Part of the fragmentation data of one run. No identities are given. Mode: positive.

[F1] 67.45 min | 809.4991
strong (>30%): 435.4469 417.4684
medium (5-30%): 792.5176 339.9147 791.8350 749.5861 183.9202 750.5405

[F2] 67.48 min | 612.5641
strong (>30%): 500.2480 264.2714 556.3126
medium (5-30%): 499.2469 357.0699 444.1848 355.0730
weak (<5%): 356.0726

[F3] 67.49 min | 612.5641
strong (>30%): 595.5620 556.3627 577.5726 339.2642 313.2589 594.5624
medium (5-30%): 264.2556 357.1281 451.5197 555.3651 367.2795 353.3966 297.2526 283.3366 395.4814 500.3550 381.4448 255.2545 354.8777 356.0785
weak (<5%): 269.2671 423.4701

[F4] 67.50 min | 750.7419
strong (>30%): 733.7642 732.7535 364.3054 390.3362
medium (5-30%): 184.0868 715.6654 663.4398 451.5233 614.5281 452.4947 365.2799 627.5945 694.5684 387.3126 609.4980 579.7157 499.3159 361.3658 554.4597 479.4854 497.1828 508.7288 466.0443 623.4313 328.0779 185.1244 458.4207 690.6486

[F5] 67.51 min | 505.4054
strong (>30%): 240.2710 109.1022 369.1875 95.0865 123.1179 97.1020 241.2751 111.1180
medium (5-30%): 152.0486 137.1339 450.1426 455.4661 151.1502 121.1024 181.0271 165.1650 474.1894 149.1333 396.0943 220.0753 107.0879 118.9139 302.2991 173.0467 376.1804 130.9800 393.9828 177.7989

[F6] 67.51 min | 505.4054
strong (>30%): 487.5120 488.4088
medium (5-30%): 240.2661 469.5233 450.2185 455.5159 235.1511 474.1575 433.4444 253.2437

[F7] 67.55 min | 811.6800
strong (>30%): 793.6996 184.0431
medium (5-30%): 752.5688 631.7302 794.6484 435.4556
weak (<5%): 649.7662 437.5230 751.5647

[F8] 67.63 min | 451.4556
strong (>30%): 451.4563 397.4083
medium (5-30%): 95.0867 97.1023 109.1025 111.1182 123.1182
weak (<5%): 137.1340 139.1132 125.1339 379.3983 153.1291 377.3815 125.0975 103.0766 149.1340 167.1447 135.1181

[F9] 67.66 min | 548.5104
strong (>30%): 284.2977 282.2822
medium (5-30%): 265.2552 310.3337 247.2448 281.2988 109.1021 309.3305 97.1021 264.2703 95.0865
weak (<5%): 123.1179

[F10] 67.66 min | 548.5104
strong (>30%): 282.2546 284.2693 475.4060 530.5525 548.5094
medium (5-30%): 531.5852 265.2719 310.3234
weak (<5%): 281.2553

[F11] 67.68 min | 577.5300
strong (>30%): 505.5054 265.2441 487.5431 559.5743 294.2611
medium (5-30%): 239.1952 313.2692 560.5716 321.2806 247.2219 293.2549 284.2646 503.4961 311.3497 282.3240 523.4977 135.1281 149.0687 295.2355 327.3370 339.3982
weak (<5%): 310.3034 137.0649 123.1154 151.1040 469.5436 281.3307 541.6342

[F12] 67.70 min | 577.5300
strong (>30%): 505.5178 265.2116 559.6165 294.2782
medium (5-30%): 239.2183 313.2843 321.2910 560.6310 247.2288 309.2964 503.5043 311.2881 282.3392 293.2982 284.3004 523.5242 469.5035 341.3973 295.3236 151.0855 327.3410 135.0608 310.3288
weak (<5%): 123.1064 149.1601

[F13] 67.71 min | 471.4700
strong (>30%): 453.5027 471.4753
medium (5-30%): 454.4033 399.4913 435.4996 415.3867 219.2139
weak (<5%): 429.4440 363.3756 451.6680 271.3088

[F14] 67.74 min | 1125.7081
strong (>30%): 955.6307 1011.5911 1068.7864 899.6492 1067.7830
medium (5-30%): 1089.9868 1108.2823 637.5735 636.4403 1107.3577 339.3493 843.4369 423.5197 1065.9187 590.6017 1069.6600 1030.2933 521.4082 914.3988 658.7825 725.8099 900.3347 865.7072 1041.7009
weak (<5%): 846.7854 536.6093 1032.3923 801.4548

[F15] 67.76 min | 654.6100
strong (>30%): 637.5172 493.4510
medium (5-30%): 636.8405 465.3998 521.5583 479.4507 507.5786 437.4837 199.0950 451.4331 297.2086 227.1186 395.3580 423.4500 311.3062 635.9717 367.3292 381.3648 409.4443
weak (<5%): 213.1839 353.3836 339.2488 171.0950

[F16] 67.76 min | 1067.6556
strong (>30%): 955.5289 899.4656
medium (5-30%): 1011.5913 843.4022

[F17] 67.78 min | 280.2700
strong (>30%): 280.2666 263.2397 245.2290
medium (5-30%): 109.1024 95.0866 123.1181 114.0926 165.1655 149.1340 128.1083 137.1338 135.1183 97.1022 151.1497 179.1812 163.1498 121.1024 161.1341 147.1183 142.1240 156.1400 133.1026 170.1556 184.1714 175.1498 100.0768 221.2290
weak (<5%): 198.1873

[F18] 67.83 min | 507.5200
strong (>30%): 453.4837
medium (5-30%): 433.4976 435.4535 489.5193 417.4091

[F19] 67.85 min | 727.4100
strong (>30%): 710.3990 351.3007 353.4349 709.4683 352.3916
medium (5-30%): 342.0164 333.3694 340.0919 708.0836
weak (<5%): 671.3314

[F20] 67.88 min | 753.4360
strong (>30%): 379.3493 736.5723 735.8469 361.3599 339.8920
medium (5-30%): 480.5579 734.7540 522.6124 493.5003 494.6805 550.5182 326.2807 612.6865 423.4516 393.4317 521.5928 392.4222 311.3294 535.2322 479.5088 438.4840 508.4685 364.2955 452.5133 629.7598 466.5313 710.6604 681.6556

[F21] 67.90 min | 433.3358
strong (>30%): 415.4804 275.1227 289.1745 141.0905 377.1391
medium (5-30%): 127.0580 85.0836 321.0213 416.4682 293.1524 307.2996 149.0087 99.1225 279.1714 322.9056 387.4444
weak (<5%): 111.1000

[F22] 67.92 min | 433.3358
strong (>30%): 415.4648 275.1245 289.1217 141.1612 127.0839 377.2279
medium (5-30%): 307.2990 293.2510 416.3088 149.0163 321.1129 99.0963 323.0059
weak (<5%): 378.1024

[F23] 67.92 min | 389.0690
strong (>30%): 109.1023 95.0863 123.1188 312.0880 121.1021 119.0861
medium (5-30%): 137.1321 165.1810

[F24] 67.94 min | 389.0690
strong (>30%): 371.1610
medium (5-30%): 372.2327 123.0702 361.0829 333.3513 179.0773 332.2582
weak (<5%): 259.1908 305.3140 137.0318 165.1223

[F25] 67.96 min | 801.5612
strong (>30%): 184.0752
medium (5-30%): 185.0788 219.1764
weak (<5%): 186.0788

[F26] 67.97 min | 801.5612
strong (>30%): 219.1347
medium (5-30%): 783.9452 784.6693 660.6498 183.9975 203.1440 728.5299 783.0533 559.9730

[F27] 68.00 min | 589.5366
strong (>30%): 263.2397 310.3138 306.2826 323.3094
medium (5-30%): 327.3406 308.2984 109.1023 305.2983 123.1179 325.3233 97.1022 309.3302 111.1181 95.0868 571.5502 282.2799 307.3151 325.3674 422.7212 305.2513 485.9626
weak (<5%): 357.7283

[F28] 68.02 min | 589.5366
strong (>30%): 571.6196 309.3065 305.3329
medium (5-30%): 307.3740 572.5374 325.3941 310.3805 553.6705 323.3917 263.2003 327.3876 517.7451 529.7754 351.4176 531.2612 333.3435 547.5250 311.3229 543.8554 491.5739 561.6504
weak (<5%): 533.6213 207.1356

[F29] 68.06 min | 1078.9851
strong (>30%): 579.3287 635.4487 841.6527 523.2888
medium (5-30%): 873.5107 591.4720 1023.7908 1062.0243 1061.0626 1044.2181 579.9714 679.5819 693.7212 623.4000 297.2050 1018.9720 311.1422 549.5807 466.8905 847.2627 992.3231 381.3649 707.8157 688.4931 721.6787 699.7854 637.6913
weak (<5%): 1016.1327

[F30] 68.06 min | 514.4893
strong (>30%): 514.4862 115.0764
medium (5-30%): 129.0928 437.4405 480.7104 237.0087 426.6924 425.2649 213.1245

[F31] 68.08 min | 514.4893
strong (>30%): 437.4158 423.3723
medium (5-30%): 497.4184 115.0338 129.0009 496.5044

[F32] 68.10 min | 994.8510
strong (>30%): 959.9896 976.7715 977.8656 451.5445 521.5790 805.7888 609.5870 777.6337 763.8688 931.9180 507.4744 465.3664 735.9324 679.6573 511.3857 637.6606 595.6293 567.5254
medium (5-30%): 791.8103 553.5763 283.3297 493.5584 325.3683 339.3557 707.6586 833.9531 479.4243 255.2210

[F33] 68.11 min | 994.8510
strong (>30%): 959.9807 977.8823 976.7035 581.5966
medium (5-30%): 479.4729 749.7916 567.6284 493.5491 507.5246 917.9108 848.0854 763.8351 425.4435 861.7906 735.6816 511.4004 679.7086 791.7236 553.5552 539.4529 609.6052 707.7556 595.6244 904.0023 521.6263 777.9034 693.9293 875.8959

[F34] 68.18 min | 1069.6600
strong (>30%): 957.5362 901.4727 845.4096 956.5321 1013.5981
medium (5-30%): 900.4683 844.4062 1012.5974
weak (<5%): 789.3456 843.4053 899.4661

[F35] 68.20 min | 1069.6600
strong (>30%): 1013.6711 1012.9215
medium (5-30%): 957.6514 956.7045 1014.5367 1011.8767

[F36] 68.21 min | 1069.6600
strong (>30%): 1013.6948 1012.9100
medium (5-30%): 957.6300 956.6639 1012.0112 1014.6591

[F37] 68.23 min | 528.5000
strong (>30%): 511.4431 367.3748 353.4131 451.4596 213.0919
medium (5-30%): 510.3309 199.1505 420.4203 339.3979 419.4307 227.0934 381.3793 423.5047 241.2398 255.2709 283.2341 402.4385 185.0589 325.3076 311.3310 395.4790
weak (<5%): 491.6541 115.0947

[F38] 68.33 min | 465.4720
strong (>30%): 465.4721 411.4244
medium (5-30%): 95.0867 97.1023 109.1024 111.1181 123.1182
weak (<5%): 137.1340 139.1132 125.1339 153.1291 149.1340 135.1183 103.0765 391.3973 393.4134 167.1450 125.0975 163.1500 121.1026

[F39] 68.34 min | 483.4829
strong (>30%): 465.4565 422.6713 459.4596 402.8852 109.1024 238.8284 171.1034 104.9516 296.1888 98.9762 107.1111 330.6921 147.0890

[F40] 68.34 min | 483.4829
strong (>30%): 465.5127 483.4876
medium (5-30%): 466.4167

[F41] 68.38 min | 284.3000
strong (>30%): 267.2261 249.1954
medium (5-30%): 266.2026 256.1968 158.1342

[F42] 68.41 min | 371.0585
strong (>30%): 328.9584
medium (5-30%): 195.0128 353.1487 294.9377 310.9920 355.0916

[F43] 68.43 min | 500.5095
strong (>30%): 483.4875 444.1823 482.5076
medium (5-30%): 443.1079 440.4705 465.5557 464.5164 445.2738 177.1429 221.1494 297.2409 446.2938 318.3603 392.4427
weak (<5%): 429.2885 336.2783 191.1443 220.1508

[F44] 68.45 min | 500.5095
strong (>30%): 483.4603 482.5327 444.3729
medium (5-30%): 325.2076 388.3459 473.6893 445.2883 465.3316 471.7573 298.0684 464.5262 391.1853 423.4946 458.4952 455.8232 451.7596 360.3737 443.4686 363.4398 437.4298 296.3422 407.3560 231.2909 426.3821 305.2147 272.2477 239.2906 309.2007

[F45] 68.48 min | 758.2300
strong (>30%): 299.0653 359.0325 149.0466 415.0416 355.0739 281.0545 225.0455 221.0869
medium (5-30%): 239.0977 341.0219 167.0574 429.0936 344.9803 184.0755 285.0131 475.0087 503.1127

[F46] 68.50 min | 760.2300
strong (>30%): 184.0754
medium (5-30%): 299.0651 149.0465 359.0322 417.0392 301.0624 361.0301 300.0655 281.0541 357.0715 415.0410 355.0735 225.0456 221.0866 167.0574 360.0328 431.0918 239.0975 416.0415 283.0515 356.0740
weak (<5%): 429.0939 341.0209 505.1117 343.0202

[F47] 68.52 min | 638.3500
strong (>30%): 582.2518
medium (5-30%): 526.1890 581.2484 525.1861

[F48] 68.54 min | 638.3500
strong (>30%): 582.3032
medium (5-30%): 581.2969 621.3835 593.6865 620.7715

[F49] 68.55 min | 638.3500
strong (>30%): 582.2884
medium (5-30%): 581.2491 621.4423
weak (<5%): 593.6652 620.5994 583.2467

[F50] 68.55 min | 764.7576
strong (>30%): 184.0753
medium (5-30%): 185.0787 186.0798
weak (<5%): 301.0625 149.0461 361.0331

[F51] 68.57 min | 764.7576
strong (>30%): 747.7589 746.8385 283.0876 184.0795 508.2092 507.1196
medium (5-30%): 283.9975 284.9774 509.1345 748.6893 506.1727 184.9910 281.0790 505.2165 623.7516 434.1416 729.7896 282.0014 433.1287 431.1416 521.9120 360.0956 432.2549 451.5132 579.5674 423.4523 434.9684 493.5247

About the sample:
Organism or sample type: Mus musculus
Mass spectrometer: LTQ Orbitrap Velos
Preparation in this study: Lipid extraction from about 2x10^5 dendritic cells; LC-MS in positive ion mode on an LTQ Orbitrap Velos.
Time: 0 h
Method: lipidomics, positive mode, LTQ Orbitrap Velos
Material: dendritic cells
Treatment: untreated
Data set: Mouse dendritic cell lipidome response to wild-type West Nile virus (WNV-NY)
